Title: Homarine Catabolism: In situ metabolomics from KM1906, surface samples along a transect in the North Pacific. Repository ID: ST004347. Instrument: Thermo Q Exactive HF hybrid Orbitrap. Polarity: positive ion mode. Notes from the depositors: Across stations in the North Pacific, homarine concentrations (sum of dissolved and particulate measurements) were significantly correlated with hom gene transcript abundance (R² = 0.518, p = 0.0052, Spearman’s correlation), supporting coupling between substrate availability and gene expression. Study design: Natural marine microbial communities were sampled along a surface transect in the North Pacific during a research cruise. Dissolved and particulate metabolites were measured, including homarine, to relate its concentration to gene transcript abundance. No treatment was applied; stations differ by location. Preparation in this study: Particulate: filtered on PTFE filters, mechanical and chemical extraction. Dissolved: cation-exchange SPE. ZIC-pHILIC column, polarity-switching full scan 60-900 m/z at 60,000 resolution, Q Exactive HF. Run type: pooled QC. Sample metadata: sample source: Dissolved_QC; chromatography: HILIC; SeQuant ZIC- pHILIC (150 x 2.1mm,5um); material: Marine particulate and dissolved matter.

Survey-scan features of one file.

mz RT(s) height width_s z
460.855 662 2.4e4 20 -
60.067 662 2.1e4 15 -
352.260 662 1.8e4 16 -
143.107 662 1.8e4 16 -
251.991 663 4.9e4 152 -
133.061 663 4.4e4 25 -
383.877 663 2.1e4 21 -
159.113 663 1.8e4 7 -
161.092 664 2.0e4 23 -
178.058 665 1.8e4 6 -
151.062 666 5.8e4 14 -
129.066 666 5.1e4 20 -
204.087 666 3.0e4 23 -
148.039 666 2.2e4 11 -
282.119 666 2.1e4 13 -
202.964 666 2.0e4 31 -
211.096 666 2.0e4 8 -
130.123 666 1.9e4 18 -
139.027 667 3.1e4 70 -
84.045 668 3.7e4 34 -
138.066 668 2.0e4 17 -
193.159 668 2.0e4 52 -
84.081 668 2.0e4 9 -
493.328 668 1.8e4 17 -
81.071 669 2.0e4 51 -
258.110 669 2.0e4 13 -
223.977 670 5.3e4 167 -
106.053 670 2.0e4 9 -
473.898 670 1.9e4 22 -
101.060 671 2.3e4 56 -
60.067 671 2.3e4 35 -
294.207 671 2.2e4 28 -
227.527 671 2.2e4 36 -
578.971 671 2.0e4 17 -
122.027 671 1.9e4 16 -
186.186 672 1.9e4 21 -
333.130 674 2.1e4 11 -
152.057 674 2.0e4 88 -
239.128 674 1.8e4 36 -
509.011 675 4.2e4 14 -
